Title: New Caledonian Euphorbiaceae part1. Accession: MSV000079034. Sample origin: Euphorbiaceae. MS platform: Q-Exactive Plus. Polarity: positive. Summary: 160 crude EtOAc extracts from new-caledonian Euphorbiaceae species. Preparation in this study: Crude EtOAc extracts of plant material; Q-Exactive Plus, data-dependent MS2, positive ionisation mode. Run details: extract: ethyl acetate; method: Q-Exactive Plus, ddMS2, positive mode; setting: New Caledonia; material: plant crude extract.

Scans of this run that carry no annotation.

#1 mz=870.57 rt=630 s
533.2546 999
593.2755 576
592.2676 342
459.2174 159
519.2381 89
460.2242 71
531.2394 58
532.2455 47
492.2519 38
534.2574 34
591.2590 33
461.2334 32
577.2440 29
520.2438 28

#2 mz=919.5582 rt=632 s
491.2450 999
563.2667 833
518.2312 818
503.2457 706
477.2733 501
519.2734 469
535.2631 442
475.2111 427
420.2311 306
492.2502 300
504.2532 300
549.2509 278
452.2210 243
651.2809 239

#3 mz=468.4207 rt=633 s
81.0705 999
69.0705 709
84.0813 663
95.0861 575
468.4214 467
109.1017 309
107.0862 290
67.0549 208
123.1171 196
135.1172 191
93.0703 189
121.1015 183
149.1326 179
203.0701 178

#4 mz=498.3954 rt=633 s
204.1749 999
498.3974 582
480.3840 463
466.3683 403
81.0705 324
274.2171 256
69.0705 248
121.1014 240
95.0859 231
190.1590 204
272.2377 184
109.1015 168
107.0859 158
133.1012 146

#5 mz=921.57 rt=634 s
519.2296 999
518.2311 751
564.2702 692
492.2485 674
504.2499 549
476.2123 501
491.2451 490
536.2496 435
503.2444 389
563.2669 375
475.2110 335
505.2584 313
520.2792 310
535.2643 308

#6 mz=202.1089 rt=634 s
161.0822 999
120.0559 155
202.1087 125
179.0925 63
162.0872 57
79.0297 56
121.0642 44
93.0451 44
134.0716 39
119.0608 29
145.1014 27
175.0982 24
95.0611 23
132.9672 23

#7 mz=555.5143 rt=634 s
95.0860 999
119.0858 805
57.0707 789
133.1012 788
81.0705 771
69.0705 627
71.0862 563
147.1170 556
105.0703 546
109.1015 539
93.0703 409
83.0861 394
67.0549 391
121.1016 385

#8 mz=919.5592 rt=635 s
518.2318 999
563.2667 600
491.2452 592
503.2463 563
475.2123 388
535.2634 354
535.2387 352
420.2313 288
651.2819 252
519.2766 245
531.2406 245
504.2542 236
477.2648 232
549.2485 201

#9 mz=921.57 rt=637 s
532.2430 999
531.2394 612
519.2304 538
560.2382 490
504.2507 450
592.2642 396
492.2490 373
516.2476 372
533.2461 332
518.2299 311
564.2711 300
476.2102 269
505.2582 264
503.2460 258

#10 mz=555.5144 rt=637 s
95.0859 999
81.0704 870
119.0857 813
57.0706 806
71.0861 673
147.1170 646
133.1011 606
109.1014 587
69.0705 492
83.0861 468
107.0859 451
121.1013 432
105.0704 430
97.1015 409

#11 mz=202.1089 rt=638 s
161.0822 999
120.0557 135
202.1088 116
162.0863 61
179.0928 60
93.0451 43
121.0645 42
79.0297 36
134.0718 31
119.0605 27
114.9564 23
175.0981 21

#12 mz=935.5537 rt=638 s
503.2441 999
504.2476 276
606.2838 126
520.2463 102
607.2552 85
476.2592 72
547.2327 72
521.2522 37
519.2382 34
329.1729 30
548.2417 29
477.2628 24
475.2471 24
831.5385 24

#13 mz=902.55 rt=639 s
460.2255 999
492.2523 704
519.2390 637
825.5308 433
505.2210 312
459.2171 298
473.2338 221
635.2863 213
547.2770 205
520.2461 202
533.2551 185
591.2601 178
593.2758 173
461.2327 167

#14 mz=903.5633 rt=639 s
460.2254 999
492.2524 676
519.2389 614
461.2312 342
825.5317 340
520.2448 311
505.2210 310
459.2178 272
635.2864 218
533.2550 201
547.2769 181
593.2756 163
473.2336 156
826.5341 152

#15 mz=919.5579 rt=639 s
531.2395 999
559.2343 500
591.2606 434
503.2446 303
515.2444 294
532.2426 258
485.2342 211
504.2506 181
476.2606 155
513.2291 151
592.2631 130
560.2376 121
659.2874 108
599.2665 84

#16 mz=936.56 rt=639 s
503.2445 999
504.2481 531
520.2468 123
606.2845 110
607.2652 99
476.2573 94
505.2496 77
547.2346 73
521.2513 64
681.3464 54
548.2370 47
492.2478 46
659.3594 44
477.2672 41

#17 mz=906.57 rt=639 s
461.2286 999
462.2328 674
460.2238 557
521.2460 515
520.2424 480
493.2562 462
494.2589 423
827.5383 423
492.2532 243
506.2226 237
637.2938 204
519.2368 188
507.2273 183
463.2394 181

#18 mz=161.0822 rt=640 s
161.0822 999
121.0638 586
120.0558 574
93.0451 220
79.0295 203
134.0714 200
80.0374 198
68.0501 138
105.0702 80
138.0664 73
95.0609 70
119.0859 68
119.0607 60
133.0635 57

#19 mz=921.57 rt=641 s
532.2424 999
531.2392 597
560.2373 514
592.2639 436
533.2461 319
516.2471 289
559.2340 275
504.2484 258
515.2427 235
591.2604 234
486.2404 226
477.2630 216
561.2413 165
505.2556 155

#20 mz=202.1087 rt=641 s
161.0822 999
120.0558 152
202.1087 111
162.0872 63
179.0924 58
93.0452 51
121.0641 44
134.0714 42
79.0296 42
145.1012 28
68.0500 28
159.1170 27
119.0605 26
114.9563 20

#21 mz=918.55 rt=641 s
531.2394 999
559.2343 488
591.2606 469
503.2444 465
515.2446 270
485.2339 211
476.2607 171
504.2509 156
513.2287 155
659.2858 113
541.2238 81
599.2642 72
459.2175 67
627.2595 59

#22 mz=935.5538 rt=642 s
503.2441 999
504.2484 253
520.2474 115
606.2828 89
607.2570 85
547.2333 80
476.2584 79
519.2373 49
329.1725 48
548.2378 44
521.2519 43
477.2608 32
475.2482 29
534.2255 28

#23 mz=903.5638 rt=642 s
460.2254 999
492.2523 673
519.2388 597
461.2306 353
505.2209 350
520.2446 318
459.2168 248
547.2732 202
635.2859 201
825.5311 193
533.2551 184
493.2557 166
593.2758 152
473.2340 138

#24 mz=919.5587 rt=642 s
531.2393 999
559.2339 498
591.2601 476
503.2444 412
515.2444 322
532.2427 257
476.2584 235
504.2501 225
485.2337 203
513.2288 160
560.2376 131
592.2634 126
659.2867 109
477.2669 84

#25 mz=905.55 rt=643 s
540.2363 999
505.2230 707
539.2291 493
461.2290 486
567.2230 423
460.2246 398
506.2266 318
523.2335 304
520.2424 287
493.2552 284
549.2103 270
541.2390 184
462.2343 176
492.2544 172

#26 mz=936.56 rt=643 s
503.2445 999
504.2480 544
520.2467 120
607.2643 100
476.2576 97
606.2839 82
521.2535 74
505.2523 71
547.2327 68
477.2655 55
548.2342 51
681.3414 42
608.2576 42
659.3609 40

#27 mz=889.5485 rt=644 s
533.2186 999
561.2136 230
534.2194 209
593.2387 193
517.2239 166
505.2242 150
487.2128 142
551.2280 92
611.2508 72
562.2150 49
69.0705 47
506.2294 44
552.2341 42
594.2433 41

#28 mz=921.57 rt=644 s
532.2424 999
531.2394 527
592.2640 445
504.2483 439
560.2375 404
516.2480 307
533.2464 292
559.2339 255
503.2433 252
477.2650 251
505.2541 238
515.2421 222
591.2600 214
486.2408 201

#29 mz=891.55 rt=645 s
534.2220 999
533.2188 555
535.2247 277
562.2166 230
506.2273 179
488.2183 160
594.2432 151
518.2272 148
517.2224 117
561.2129 113
505.2235 98
487.2137 96
593.2391 95
552.2339 85

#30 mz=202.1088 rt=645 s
161.0822 999
120.0558 155
202.1087 116
162.0869 64
179.0928 63
79.0296 55
93.0452 52
121.0643 49
134.0713 40
175.0978 32
95.0607 28
119.0607 24
145.1015 21
159.1172 21

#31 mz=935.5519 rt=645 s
503.2440 999
504.2486 265
520.2457 112
606.2839 93
476.2590 82
547.2327 78
607.2537 76
521.2516 50
329.1715 41
492.2488 39
548.2357 39
629.4738 36
81.0703 33
95.0858 31

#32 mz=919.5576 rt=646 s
531.2386 999
503.2438 741
591.2598 583
559.2336 473
504.2491 366
476.2583 334
532.2426 283
515.2437 262
485.2333 200
465.2289 142
592.2623 135
513.2286 129
560.2360 125
477.2672 113

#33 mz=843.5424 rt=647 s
503.2442 999
565.2446 322
521.2556 284
504.2476 235
491.2060 80
522.2583 76
566.2471 72
492.2113 67
537.2512 66
477.2648 47
69.0704 30

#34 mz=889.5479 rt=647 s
533.2189 999
534.2213 221
561.2137 216
593.2396 175
505.2236 164
517.2237 152
487.2135 144
551.2285 76
562.2169 55
506.2314 52
611.2500 49
594.2426 48
543.2026 45
515.2078 44

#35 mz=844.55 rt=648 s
503.2441 999
504.2471 662
565.2449 325
521.2548 306
566.2480 233
522.2582 167
492.2137 98
491.2077 85
505.2522 60
477.2653 59
537.2513 53
538.2543 42
69.0704 37
567.2479 36

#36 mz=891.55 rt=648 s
534.2216 999
533.2184 539
535.2241 319
562.2162 206
594.2427 179
506.2277 164
488.2173 159
518.2260 155
505.2225 129
561.2120 102
487.2126 102
517.2224 96
593.2397 95
563.2181 76

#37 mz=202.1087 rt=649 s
161.0822 999
120.0558 178
202.1088 149
162.0866 67
93.0452 58
79.0297 58
179.0926 48
134.0713 40
175.0983 39
121.0635 35
114.9568 31
119.0607 29
159.1169 24

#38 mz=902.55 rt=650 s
575.2651 999
473.2332 732
515.2441 690
459.2171 366
487.2495 333
547.2725 261
661.3017 174
601.2803 171
460.2242 129
503.2442 123
519.2379 116
825.5282 98
531.2358 88
492.2527 81

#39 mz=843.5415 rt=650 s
503.2442 999
565.2445 360
521.2549 292
504.2473 238
566.2472 96
491.2056 75
522.2587 68
537.2513 59
492.2130 58
477.2656 52
493.2659 32
69.0704 26
501.2284 24

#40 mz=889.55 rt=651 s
533.2155 999
828.5496 478
594.2812 273
561.2108 241
829.5507 235
593.2509 220
534.2254 185
505.2224 165
460.2230 161
517.2165 139
576.2687 135
474.2373 114
459.2149 101
487.2049 99

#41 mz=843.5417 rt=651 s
503.2442 999
504.2476 623
565.2444 298
521.2549 273
566.2479 210
522.2579 171
491.2058 72
505.2517 71
492.2125 69
537.2502 65
477.2655 57
69.0705 33
538.2537 31
478.2712 29

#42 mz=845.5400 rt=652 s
504.2479 999
503.2441 535
566.2481 306
505.2513 304
522.2582 269
521.2562 155
565.2448 148
567.2520 133
492.2112 98
523.2603 73
538.2533 68
478.2695 53
493.2097 51
491.2064 49

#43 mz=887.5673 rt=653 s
827.5473 999
593.2762 775
887.5677 747
533.2557 592
459.2176 454
828.5508 411
575.2655 350
473.2335 335
515.2446 241
809.5373 238
534.2598 191
487.2502 183
594.2796 180
460.2221 178

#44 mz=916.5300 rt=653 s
517.2234 999
552.2365 830
551.2286 427
535.2340 361
561.2130 318
579.2236 310
621.2338 142
507.2394 103
479.2036 101
593.2393 100
518.2272 87
480.2127 75
524.2418 72
69.0705 72

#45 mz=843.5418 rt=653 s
503.2443 999
565.2448 355
521.2551 306
504.2477 248
491.2072 84
566.2472 84
522.2584 62
477.2658 57
492.2131 55
537.2504 51
493.2659 26
69.0698 24
501.2286 22
420.2302 21

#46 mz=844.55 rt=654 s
503.2441 999
504.2473 602
565.2445 325
521.2548 289
566.2477 214
522.2577 181
492.2120 89
491.2060 87
537.2504 71
505.2513 69
477.2678 49
538.2541 34
478.2720 32
69.0704 31

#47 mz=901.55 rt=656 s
545.2185 999
573.2136 267
546.2216 255
529.2238 246
499.2130 235
517.2236 229
605.2389 134
555.2033 82
518.2287 82
574.2172 70
563.2258 58
530.2256 57
535.2352 55
500.2231 54

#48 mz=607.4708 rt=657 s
329.1724 999
330.1765 327
161.0571 153
179.0681 77
191.1047 25
165.0911 24
549.2545 21

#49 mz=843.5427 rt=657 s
503.2442 999
565.2451 326
521.2551 288
504.2473 229
491.2072 86
566.2479 78
522.2592 71
537.2510 59
492.2140 57
477.2651 49
493.2652 24
69.0705 23

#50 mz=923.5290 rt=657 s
551.2051 999
595.1947 301
552.2081 235
567.1997 120
627.2185 118
521.1909 79
645.2305 77
539.2053 73
596.1959 71
585.2099 68
586.2145 65
566.2019 57
626.2230 50
577.1811 45

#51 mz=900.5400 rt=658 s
545.2184 999
517.2233 296
573.2130 275
529.2236 235
499.2127 227
605.2393 134
561.2127 88
555.2026 80
535.2349 59
563.2286 51
527.2075 51
562.2184 47
473.1931 46
501.2354 38

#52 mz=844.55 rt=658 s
503.2439 999
504.2473 614
565.2440 327
521.2549 275
566.2469 203
522.2578 196
492.2099 84
491.2058 78
537.2508 71
505.2476 70
477.2665 42
69.0704 35
538.2501 32
523.2563 26

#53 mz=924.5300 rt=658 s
551.2049 999
552.2083 576
595.1946 260
596.1995 136
645.2312 85
586.2162 79
569.2123 76
627.2208 75
567.1982 64
628.2169 61
646.2366 58
523.2117 58
521.1920 57
553.2137 55

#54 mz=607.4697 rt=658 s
329.1722 999
161.0571 133
330.1759 106
547.2273 85
179.0674 70
501.2198 48
191.1046 32

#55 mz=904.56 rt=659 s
546.2212 999
547.2213 954
519.2350 447
545.2183 366
460.2249 345
531.2332 339
500.2169 308
575.2137 263
518.2269 256
574.2154 253
520.2431 248
501.2225 241
530.2263 237
492.2540 197

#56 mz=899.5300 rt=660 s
517.2240 999
561.2136 809
545.2188 546
593.2397 253
621.2346 247
515.2081 184
562.2192 161
573.2136 147
499.2130 147
529.2249 122
516.2158 117
563.2292 97
535.2355 92
605.2392 81

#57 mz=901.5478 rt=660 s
545.2181 999
573.2128 272
517.2231 250
546.2214 245
499.2125 237
529.2232 235
605.2390 130
518.2275 95
555.2028 79
574.2153 73
530.2265 61
535.2348 58
500.2222 58
473.1927 53
